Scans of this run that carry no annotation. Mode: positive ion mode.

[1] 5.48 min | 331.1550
103.051 | 2866 / 123.080 | 1950 / 147.945 | 1708 / 148.988 | 2256 / 149.060 | 9999 / 150.067 | 3232 / 151.092 | 2195 / 210.181 | 3110 / 219.129 | 2378 / 249.179 | 1097 / 255.256 | 1647 / 258.149 | 1647 / 268.265 | 2317 / 275.132 | 2073 / 289.146 | 1647 / 291.158 | 2256 / 296.298 | 1708 / 311.121 | 2195 / 313.188 | 2073 / 313.226 | 1036 / 316.148 | 1280 / 321.068 | 2012 / 329.199 | 2561

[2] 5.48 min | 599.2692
98.974 | 5634 / 146.119 | 5978 / 159.119 | 5748 / 164.919 | 4368 / 185.131 | 6208 / 193.125 | 6900 / 262.156 | 5634 / 267.116 | 5861 / 267.155 | 5404 / 269.109 | 5056 / 283.288 | 6322 / 285.156 | 4599 / 288.179 | 4255 / 311.128 | 9999 / 312.134 | 5173 / 321.154 | 4482 / 322.259 | 4599 / 323.278 | 4712 / 329.131 | 4368 / 336.258 | 4368 / 337.119 | 4368 / 351.164 | 5404 / 383.652 | 5517 / 389.926 | 4138 / 391.188 | 4138 / 410.374 | 4712 / 415.247 | 5517 / 442.184 | 5978 / 483.249 | 4368 / 551.668 | 4482 / 556.377 | 4482 / 564.027 | 4712 / 595.321 | 4712 / 596.309 | 8049 / 597.270 | 5404 / 597.329 | 4482

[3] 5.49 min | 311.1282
109.102 | 565 / 125.063 | 760 / 142.937 | 2702 / 143.106 | 389 / 158.105 | 831 / 192.157 | 442 / 200.154 | 795 / 211.096 | 654 / 214.158 | 548 / 224.931 | 778 / 233.221 | 636 / 234.185 | 760 / 250.204 | 512 / 251.196 | 442 / 259.141 | 689 / 265.127 | 760 / 265.208 | 636 / 268.264 | 2066 / 269.152 | 742 / 269.262 | 618 / 275.205 | 654 / 280.869 | 371 / 289.176 | 406 / 295.125 | 654 / 295.228 | 495 / 309.130 | 1555 / 309.200 | 778 / 309.234 | 848 / 311.127 | 9999

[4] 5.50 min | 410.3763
100.079 | 2062 / 111.055 | 1712 / 111.080 | 1439 / 124.049 | 1789 / 128.108 | 1595 / 135.059 | 1985 / 149.058 | 2335 / 183.045 | 1750 / 210.112 | 2062 / 240.235 | 1985 / 257.230 | 1907 / 268.917 | 1439 / 279.245 | 2218 / 310.074 | 1595 / 321.314 | 1867 / 332.301 | 1556 / 335.317 | 1985 / 338.334 | 1634 / 339.350 | 1750 / 341.129 | 1867 / 342.133 | 1789 / 348.334 | 1634 / 350.352 | 2451 / 351.183 | 1517 / 352.164 | 1634 / 352.724 | 1595 / 358.323 | 1517 / 365.272 | 1478 / 376.322 | 3891 / 377.329 | 1556 / 393.356 | 1712 / 402.224 | 1556 / 408.229 | 2024 / 408.289 | 2335 / 408.303 | 1750 / 410.375 | 9999

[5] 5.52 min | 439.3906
149.133 | 837 / 152.059 | 823 / 199.993 | 638 / 211.099 | 737 / 242.014 | 624 / 250.931 | 652 / 251.161 | 624 / 261.937 | 737 / 269.173 | 1064 / 281.153 | 695 / 290.009 | 596 / 309.171 | 666 / 315.125 | 582 / 320.294 | 9999 / 321.294 | 2453 / 322.298 | 1333 / 333.137 | 1588 / 334.135 | 737 / 351.156 | 1418 / 351.205 | 809 / 353.149 | 809 / 354.167 | 737 / 355.692 | 709 / 359.133 | 652 / 360.155 | 567 / 363.321 | 582 / 391.144 | 624 / 400.073 | 624 / 408.663 | 780 / 414.162 | 624 / 416.192 | 610 / 431.724 | 766 / 433.168 | 652 / 437.213 | 766 / 437.243 | 1092 / 439.389 | 7446

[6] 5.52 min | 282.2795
95.087 | 2868 / 112.084 | 3303 / 113.962 | 3217 / 149.130 | 3825 / 163.156 | 3564 / 178.936 | 3217 / 217.085 | 4609 / 252.266 | 1999 / 253.263 | 2695 / 264.259 | 3130 / 282.275 | 9999

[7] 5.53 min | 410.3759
81.969 | 1448 / 105.983 | 1677 / 107.086 | 1644 / 109.099 | 1546 / 113.065 | 1151 / 123.967 | 1578 / 203.142 | 1941 / 212.172 | 1710 / 212.205 | 1184 / 220.211 | 1217 / 231.218 | 1448 / 262.079 | 1184 / 263.149 | 1283 / 264.224 | 1349 / 265.253 | 1316 / 285.024 | 1644 / 296.189 | 1809 / 303.299 | 1184 / 318.113 | 1415 / 323.063 | 1481 / 333.316 | 3191 / 338.337 | 2040 / 339.335 | 1710 / 343.149 | 1283 / 348.328 | 2203 / 349.117 | 1283 / 351.362 | 1611 / 371.168 | 1217 / 375.341 | 1217 / 376.318 | 4309 / 378.326 | 1184 / 388.161 | 1448 / 401.155 | 1644 / 401.291 | 1611 / 408.197 | 1448 / 410.373 | 9999

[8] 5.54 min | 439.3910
154.119 | 998 / 194.152 | 931 / 197.012 | 953 / 213.202 | 998 / 214.895 | 931 / 249.037 | 909 / 255.119 | 909 / 263.149 | 975 / 268.271 | 1153 / 269.178 | 1175 / 287.187 | 909 / 289.893 | 1108 / 303.108 | 953 / 308.286 | 931 / 315.132 | 1308 / 317.135 | 975 / 320.296 | 9999 / 321.301 | 2151 / 322.298 | 1197 / 327.191 | 1175 / 333.135 | 1640 / 337.104 | 1064 / 341.133 | 1131 / 351.148 | 1730 / 361.197 | 1131 / 365.188 | 975 / 369.164 | 1529 / 369.710 | 1263 / 375.175 | 1817 / 376.151 | 909 / 391.127 | 1153 / 405.168 | 953 / 425.958 | 931 / 437.197 | 1396 / 437.266 | 1974 / 439.389 | 7651

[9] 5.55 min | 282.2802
93.071 | 5533 / 97.099 | 4362 / 107.081 | 4682 / 109.102 | 3936 / 125.129 | 3512 / 151.114 | 4042 / 184.201 | 6066 / 194.949 | 3618 / 203.173 | 3512 / 250.184 | 5640 / 262.107 | 5533 / 279.135 | 4893 / 282.281 | 9999

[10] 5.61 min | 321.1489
83.082 | 1632 / 97.103 | 1465 / 140.037 | 1799 / 141.178 | 2051 / 184.983 | 1130 / 197.012 | 1673 / 205.165 | 1841 / 208.110 | 1130 / 263.259 | 1465 / 278.249 | 1213 / 314.848 | 2218 / 317.756 | 460 / 318.100 | 920 / 318.699 | 837 / 319.229 | 1171 / 321.146 | 9999

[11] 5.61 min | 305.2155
90.980 | 8035 / 97.095 | 5244 / 111.121 | 9999 / 125.161 | 7050 / 136.106 | 6229 / 148.854 | 4099 / 155.986 | 6229 / 161.032 | 7213 / 166.127 | 2294 / 167.102 | 5081 / 169.026 | 5739 / 180.092 | 7213 / 184.207 | 7377 / 203.108 | 7867 / 207.116 | 5408 / 209.179 | 2622 / 226.219 | 3607 / 246.221 | 5576 / 249.107 | 5244 / 250.081 | 7703 / 255.291 | 4099 / 275.869 | 6556 / 285.292 | 6392 / 287.030 | 983 / 289.180 | 3443 / 303.289 | 5576 / 303.325 | 8688 / 303.352 | 5902

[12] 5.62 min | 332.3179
98.101 | 1726 / 107.016 | 431 / 118.081 | 588 / 121.067 | 2353 / 122.950 | 627 / 149.056 | 9999 / 150.060 | 1333 / 151.060 | 2040 / 187.142 | 784 / 199.845 | 1608 / 219.059 | 1726 / 237.224 | 1255 / 246.830 | 666 / 249.098 | 2588 / 251.164 | 1294 / 252.174 | 1098 / 255.088 | 1294 / 261.146 | 1686 / 265.944 | 1843 / 267.168 | 392 / 284.310 | 1686 / 285.310 | 1882 / 287.191 | 1568 / 294.323 | 1921 / 315.131 | 1372 / 315.321 | 1216 / 316.145 | 980 / 326.171 | 1294 / 330.213 | 1137 / 332.313 | 3999

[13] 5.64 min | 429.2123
130.047 | 2500 / 149.048 | 2563 / 161.128 | 2243 / 172.989 | 2885 / 217.126 | 2435 / 235.169 | 2372 / 245.031 | 2435 / 250.166 | 3589 / 254.260 | 2820 / 268.265 | 3269 / 280.203 | 2500 / 294.207 | 2243 / 315.132 | 3076 / 317.111 | 3205 / 333.136 | 2500 / 343.267 | 2435 / 349.177 | 2179 / 356.210 | 2500 / 360.227 | 4550 / 363.234 | 2435 / 387.174 | 2629 / 388.179 | 5190 / 394.211 | 2949 / 397.182 | 2307 / 402.887 | 2500 / 406.192 | 9999 / 406.240 | 3398 / 407.199 | 3911 / 408.330 | 2179 / 409.174 | 2885 / 417.256 | 3589 / 424.198 | 2820 / 425.204 | 2629 / 426.291 | 2693 / 427.191 | 2307 / 427.232 | 2243

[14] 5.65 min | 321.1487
125.938 | 933 / 129.121 | 1111 / 143.103 | 978 / 153.138 | 666 / 193.092 | 778 / 234.968 | 511 / 239.135 | 1067 / 256.806 | 1111 / 257.185 | 355 / 263.123 | 1111 / 265.072 | 689 / 280.269 | 1222 / 286.278 | 1044 / 303.143 | 622 / 311.163 | 1133 / 319.226 | 1155 / 321.147 | 9999

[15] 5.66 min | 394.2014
113.063 | 1254 / 125.096 | 1337 / 163.151 | 1282 / 170.077 | 1365 / 197.084 | 1114 / 209.112 | 1225 / 213.222 | 1476 / 222.222 | 1254 / 223.127 | 1031 / 237.217 | 1031 / 253.024 | 919 / 263.087 | 1003 / 269.179 | 1755 / 287.204 | 1671 / 311.139 | 1058 / 315.134 | 3176 / 318.134 | 1031 / 321.164 | 1476 / 330.158 | 975 / 333.142 | 1225 / 333.177 | 1532 / 333.208 | 975 / 340.288 | 1142 / 342.655 | 1254 / 343.156 | 1560 / 351.151 | 6352 / 353.170 | 1114 / 355.152 | 1365 / 356.142 | 1142 / 369.150 | 975 / 378.275 | 1365 / 379.254 | 1142 / 380.309 | 1114 / 388.176 | 1170 / 392.159 | 1197 / 394.198 | 9999

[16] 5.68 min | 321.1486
89.061 | 2218 / 97.097 | 1273 / 135.121 | 1782 / 139.073 | 1236 / 140.178 | 473 / 149.014 | 2036 / 178.085 | 1999 / 179.092 | 1200 / 183.102 | 1964 / 212.123 | 1891 / 240.126 | 1418 / 260.125 | 1236 / 264.172 | 1055 / 295.197 | 1308 / 305.248 | 691 / 319.219 | 1455 / 321.146 | 9999

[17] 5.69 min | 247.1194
97.064 | 2573 / 99.860 | 297 / 109.102 | 2030 / 135.050 | 9999 / 135.089 | 842 / 147.119 | 1633 / 205.037 | 2030 / 205.133 | 1732 / 221.147 | 2722

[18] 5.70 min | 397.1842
93.079 | 991 / 96.051 | 991 / 96.995 | 833 / 135.057 | 946 / 155.153 | 1373 / 160.961 | 833 / 175.070 | 856 / 197.199 | 1284 / 214.927 | 833 / 236.097 | 1418 / 247.133 | 923 / 269.185 | 1149 / 294.978 | 946 / 295.689 | 1306 / 315.121 | 1103 / 317.130 | 833 / 333.141 | 2927 / 335.175 | 788 / 335.213 | 1126 / 337.141 | 810 / 340.857 | 1194 / 351.148 | 9999 / 351.416 | 856 / 352.152 | 2027 / 353.142 | 1058 / 357.187 | 1036 / 369.159 | 1284 / 370.140 | 856 / 370.171 | 878 / 371.145 | 1081 / 374.166 | 1532 / 374.294 | 833 / 379.301 | 856 / 395.206 | 1982 / 395.266 | 991 / 397.188 | 1734

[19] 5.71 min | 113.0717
86.058 | 7455 / 95.048 | 6186 / 110.513 | 9999 / 113.069 | 8549

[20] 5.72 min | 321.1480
81.071 | 1185 / 86.059 | 1157 / 99.116 | 1240 / 111.116 | 1681 / 125.098 | 1240 / 154.065 | 1460 / 209.130 | 468 / 221.127 | 771 / 246.858 | 1074 / 248.153 | 881 / 263.075 | 964 / 263.123 | 1047 / 279.229 | 826 / 296.197 | 1653 / 305.218 | 716 / 312.154 | 1350 / 321.145 | 9999

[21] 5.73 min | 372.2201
115.100 | 2828 / 118.045 | 2433 / 119.082 | 2697 / 125.094 | 3420 / 139.141 | 2697 / 146.117 | 2961 / 161.080 | 2631 / 162.022 | 9999 / 162.144 | 2565 / 164.018 | 2895 / 165.021 | 2433 / 181.089 | 2631 / 195.135 | 2565 / 213.068 | 3290 / 235.145 | 3091 / 235.203 | 2565 / 237.006 | 3748 / 253.189 | 3356 / 257.106 | 3815 / 265.778 | 2565 / 268.263 | 6314 / 269.275 | 2500 / 282.278 | 4605 / 282.819 | 3881 / 283.301 | 2433 / 293.314 | 2631 / 312.386 | 2565 / 314.297 | 2895 / 319.122 | 3091 / 329.194 | 2631 / 334.138 | 2565 / 336.316 | 2895 / 351.150 | 3748 / 352.197 | 3748 / 353.157 | 3025 / 369.157 | 3947

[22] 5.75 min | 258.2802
127.032 | 3302 / 205.185 | 2844 / 212.204 | 4036 / 221.947 | 4496 / 239.197 | 3762 / 240.253 | 2294 / 241.272 | 2568 / 248.834 | 2478 / 249.955 | 3395 / 252.948 | 4036 / 256.299 | 9999

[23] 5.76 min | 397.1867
167.022 | 2905 / 196.061 | 2458 / 224.237 | 2346 / 253.141 | 2624 / 281.251 | 2571 / 282.281 | 2737 / 287.120 | 2066 / 287.208 | 2235 / 290.124 | 4133 / 293.256 | 2235 / 295.953 | 2290 / 297.138 | 2012 / 315.131 | 5248 / 317.128 | 1955 / 317.185 | 1955 / 333.141 | 5976 / 334.148 | 2012 / 335.295 | 2514 / 338.265 | 9106 / 349.143 | 2290 / 351.144 | 7651 / 352.151 | 2793 / 353.145 | 2402 / 356.161 | 2514 / 357.140 | 9999 / 366.668 | 2402 / 369.160 | 4973 / 374.171 | 2849 / 375.172 | 2346 / 377.201 | 2346 / 377.282 | 2179 / 379.158 | 2179 / 379.247 | 2066 / 380.301 | 2402 / 386.216 | 2624 / 397.188 | 2012

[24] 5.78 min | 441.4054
83.024 | 3164 / 161.012 | 2373 / 198.077 | 3332 / 209.801 | 2824 / 227.102 | 2485 / 253.103 | 2541 / 277.984 | 2259 / 302.216 | 2768 / 315.131 | 2993 / 316.141 | 2033 / 319.136 | 2485 / 321.757 | 2259 / 321.867 | 2429 / 322.311 | 5649 / 323.313 | 9999 / 323.378 | 2033 / 325.273 | 2541 / 335.136 | 2090 / 336.214 | 2541 / 337.128 | 2373 / 351.152 | 2147 / 352.332 | 2485 / 353.154 | 2824 / 355.144 | 2429 / 357.145 | 4179 / 361.239 | 2033 / 369.160 | 2203 / 370.185 | 3220 / 374.160 | 2033 / 379.186 | 2373 / 381.194 | 2203 / 400.238 | 4179 / 416.156 | 2373 / 424.167 | 2090 / 439.404 | 2203 / 441.406 | 8022

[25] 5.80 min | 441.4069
109.100 | 1254 / 114.102 | 1504 / 151.109 | 1225 / 201.149 | 1671 / 239.164 | 1308 / 245.140 | 1337 / 277.159 | 1337 / 296.292 | 1365 / 322.313 | 9999 / 323.311 | 2479 / 332.955 | 1058 / 333.130 | 1170 / 338.260 | 1337 / 341.924 | 1031 / 346.944 | 1058 / 351.154 | 1922 / 352.161 | 1031 / 355.145 | 1031 / 356.361 | 1810 / 357.161 | 1225 / 369.164 | 1031 / 371.168 | 2201 / 373.111 | 1282 / 385.654 | 1449 / 386.167 | 1421 / 392.180 | 1058 / 405.690 | 1532 / 415.211 | 1086 / 416.176 | 1058 / 419.168 | 1225 / 419.221 | 1142 / 419.388 | 1142 / 423.328 | 1142 / 436.187 | 1114 / 438.758 | 1170 / 441.405 | 2256

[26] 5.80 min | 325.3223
135.124 | 1672 / 142.947 | 1394 / 147.110 | 2021 / 149.058 | 1150 / 160.966 | 1950 / 199.039 | 1463 / 203.179 | 871 / 246.987 | 1150 / 281.147 | 1777 / 283.081 | 348 / 283.275 | 592 / 296.302 | 1603 / 304.281 | 2230 / 308.270 | 1672 / 309.157 | 1847 / 323.117 | 2055 / 323.171 | 871 / 323.300 | 418 / 325.323 | 9999

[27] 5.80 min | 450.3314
94.994 | 1472 / 117.021 | 1338 / 135.115 | 1204 / 165.978 | 1137 / 166.994 | 1271 / 197.040 | 1103 / 203.054 | 1538 / 218.121 | 1672 / 234.076 | 1103 / 241.983 | 2074 / 261.069 | 1237 / 277.003 | 1137 / 280.230 | 1103 / 301.153 | 1639 / 309.322 | 1137 / 324.152 | 1639 / 326.232 | 1070 / 338.267 | 9999 / 339.265 | 4213 / 351.140 | 2207 / 366.921 | 1605 / 369.141 | 1237 / 371.280 | 1839 / 378.187 | 1237 / 381.206 | 1371 / 387.159 | 1070 / 388.154 | 2074 / 388.259 | 1237 / 389.149 | 1739 / 392.145 | 1338 / 399.302 | 1271 / 405.230 | 1639 / 420.183 | 1271 / 423.171 | 1805 / 429.175 | 1605 / 432.300 | 1371

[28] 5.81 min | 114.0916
86.060 | 6415 / 87.060 | 3171 / 114.091 | 9999

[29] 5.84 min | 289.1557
113.061 | 3872 / 128.129 | 2658 / 136.947 | 2544 / 139.134 | 2081 / 177.025 | 1561 / 178.061 | 2773 / 179.061 | 2196 / 188.153 | 2369 / 189.090 | 1734 / 207.147 | 1734 / 223.178 | 2717 / 231.124 | 3005 / 233.091 | 4104 / 243.206 | 2773 / 247.127 | 1908 / 251.095 | 2312 / 261.201 | 2485 / 266.892 | 2544 / 267.227 | 2600 / 271.126 | 2485 / 278.140 | 2254 / 286.177 | 2196 / 289.157 | 9999

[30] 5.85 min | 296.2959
97.066 | 2500 / 165.190 | 2907 / 179.106 | 1105 / 202.131 | 2267 / 220.066 | 2384 / 225.078 | 2325 / 228.131 | 2384 / 236.070 | 3198 / 236.195 | 1221 / 258.872 | 1919 / 279.162 | 2267 / 287.919 | 1454 / 296.297 | 9999

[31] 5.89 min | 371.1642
90.087 | 1855 / 95.085 | 1907 / 96.993 | 2680 / 109.104 | 2165 / 115.077 | 2319 / 139.111 | 2578 / 147.117 | 3195 / 148.115 | 2423 / 171.116 | 2370 / 191.182 | 2010 / 234.143 | 2527 / 235.093 | 2113 / 247.033 | 2370 / 252.265 | 2319 / 253.220 | 2062 / 255.097 | 1443 / 268.274 | 3969 / 270.279 | 2783 / 282.288 | 1443 / 283.278 | 1907 / 303.182 | 2010 / 304.308 | 2165 / 306.306 | 2062 / 328.369 | 2319 / 331.189 | 1546 / 336.335 | 2010 / 336.367 | 1753 / 346.212 | 2062 / 348.219 | 2217 / 351.165 | 2268 / 354.336 | 1907 / 359.099 | 1907 / 369.202 | 2113 / 369.244 | 1907 / 369.339 | 2062 / 371.163 | 9999

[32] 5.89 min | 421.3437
119.082 | 3152 / 124.077 | 7202 / 126.052 | 5765 / 173.149 | 4053 / 187.014 | 4504 / 209.049 | 4322 / 210.123 | 3422 / 216.921 | 3874 / 217.085 | 3422 / 234.179 | 3061 / 276.034 | 2882 / 285.159 | 2971 / 296.292 | 3061 / 300.673 | 3962 / 309.178 | 2792 / 313.343 | 4143 / 315.204 | 3331 / 318.273 | 8826 / 318.305 | 4143 / 320.295 | 3513 / 323.321 | 3061 / 334.695 | 3692 / 339.273 | 3874 / 351.206 | 4143 / 357.138 | 2971 / 363.336 | 9999 / 364.345 | 3152 / 369.653 | 4592 / 391.271 | 4683 / 391.735 | 2882 / 395.234 | 3601 / 401.223 | 4683 / 408.193 | 5044 / 419.229 | 2882 / 419.273 | 3331 / 419.311 | 3513

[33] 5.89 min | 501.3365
107.084 | 2500 / 108.865 | 2209 / 125.094 | 2617 / 133.102 | 2267 / 135.143 | 3662 / 183.097 | 2558 / 192.036 | 2093 / 194.827 | 2384 / 195.079 | 2673 / 203.182 | 1860 / 206.048 | 4592 / 206.072 | 2907 / 208.038 | 1802 / 236.155 | 2441 / 239.234 | 2209 / 265.938 | 2151 / 273.811 | 2617 / 296.291 | 5405 / 313.277 | 2907 / 325.976 | 2325 / 329.238 | 2617 / 402.220 | 1976 / 405.177 | 2441 / 414.737 | 2966 / 433.230 | 3952 / 439.299 | 3488 / 446.175 | 1976 / 465.173 | 2849 / 477.652 | 2849 / 480.111 | 2384 / 481.360 | 1860 / 497.160 | 2093 / 498.796 | 2673 / 499.313 | 2325 / 499.348 | 2673 / 501.336 | 9999

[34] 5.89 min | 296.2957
179.143 | 1937 / 192.096 | 3562 / 195.207 | 2187 / 201.925 | 2812 / 206.112 | 2500 / 214.016 | 1875 / 238.235 | 625 / 249.091 | 1500 / 251.133 | 2375 / 259.186 | 3374 / 275.100 | 3562 / 275.261 | 2063 / 279.232 | 2375 / 294.218 | 3000 / 294.262 | 1562 / 296.294 | 9999

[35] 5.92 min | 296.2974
95.083 | 1793 / 109.095 | 1033 / 127.113 | 2065 / 128.855 | 1793 / 141.126 | 1848 / 147.131 | 870 / 173.151 | 2228 / 257.131 | 2065 / 257.246 | 1684 / 266.145 | 1684 / 268.115 | 2500 / 275.179 | 3098 / 275.258 | 1793 / 294.200 | 2282 / 296.296 | 9999

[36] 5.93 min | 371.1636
111.122 | 3076 / 129.101 | 3220 / 131.861 | 1778 / 147.078 | 2452 / 158.110 | 2644 / 161.062 | 2403 / 165.031 | 1922 / 174.137 | 1922 / 175.151 | 2595 / 178.067 | 2307 / 228.179 | 2068 / 245.061 | 1731 / 253.210 | 2500 / 253.242 | 2019 / 254.716 | 1827 / 268.263 | 3318 / 268.313 | 1922 / 270.281 | 3029 / 291.168 | 2500 / 303.102 | 1634 / 327.191 | 2644 / 328.200 | 2403 / 338.200 | 3269 / 341.691 | 2019 / 342.254 | 2452 / 346.211 | 5771 / 353.269 | 2212 / 354.347 | 1682 / 359.196 | 2019 / 369.227 | 2885 / 369.241 | 2019 / 371.162 | 9999

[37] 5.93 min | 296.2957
81.073 | 8051 / 105.072 | 6884 / 107.086 | 5844 / 165.167 | 7011 / 169.157 | 5322 / 174.970 | 5063 / 187.082 | 4804 / 189.057 | 5712 / 202.997 | 4934 / 208.061 | 6362 / 211.061 | 4545 / 213.074 | 6235 / 215.175 | 3896 / 226.952 | 3896 / 248.175 | 5063 / 255.294 | 4545 / 257.070 | 5712 / 265.879 | 4416 / 273.032 | 779 / 279.235 | 2597 / 283.790 | 4416 / 296.292 | 9999

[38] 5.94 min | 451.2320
127.111 | 1875 / 143.108 | 2356 / 183.118 | 1778 / 235.212 | 1875 / 236.183 | 1827 / 243.138 | 1682 / 259.010 | 1827 / 263.055 | 2356 / 277.215 | 2068 / 311.202 | 1922 / 349.128 | 2403 / 349.154 | 1827 / 351.133 | 4326 / 351.168 | 1971 / 354.051 | 2259 / 357.186 | 2163 / 359.215 | 2068 / 365.131 | 1731 / 369.131 | 2019 / 371.166 | 2981 / 387.150 | 1827 / 390.173 | 1827 / 405.158 | 2981 / 405.213 | 1827 / 423.159 | 1731 / 426.138 | 1875 / 426.167 | 2403 / 427.231 | 2163 / 428.195 | 2163 / 428.247 | 2068 / 428.655 | 1922 / 432.224 | 2068 / 448.284 | 2452 / 449.235 | 2115 / 449.289 | 2307 / 451.230 | 9999

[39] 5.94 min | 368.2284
91.060 | 1263 / 96.925 | 2527 / 107.084 | 1758 / 141.131 | 2142 / 149.130 | 2252 / 167.017 | 2032 / 170.038 | 2856 / 215.172 | 1373 / 223.083 | 1813 / 253.122 | 2417 / 253.245 | 2032 / 256.716 | 1373 / 261.168 | 1373 / 267.035 | 2636 / 273.193 | 1758 / 287.022 | 1977 / 291.175 | 2142 / 295.084 | 1428 / 303.188 | 2362 / 327.202 | 1813 / 328.193 | 2912 / 329.194 | 2527 / 330.126 | 1593 / 345.211 | 9999 / 346.188 | 2142 / 346.219 | 5439 / 347.206 | 1208 / 349.139 | 2362 / 350.110 | 2583 / 351.250 | 2307 / 351.291 | 2693 / 357.999 | 1593 / 365.260 | 2472 / 366.135 | 1373 / 366.240 | 2362 / 366.364 | 2583

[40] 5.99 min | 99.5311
79.014 | 9999 / 82.977 | 3750

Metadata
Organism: Homo sapiens
MS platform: maXis
Study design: Skin molecules were sampled by swabbing the hands of volunteers and their mobile phones to test whether traces of a person can be detected on objects. Runs cover several hand samples per volunteer plus one phone sample.
Sample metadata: material: hand skin swab; extract: ethanol-water (1:1); clinical group: healthy; method: C18 reverse phase, ESI positive, maXis
Dataset: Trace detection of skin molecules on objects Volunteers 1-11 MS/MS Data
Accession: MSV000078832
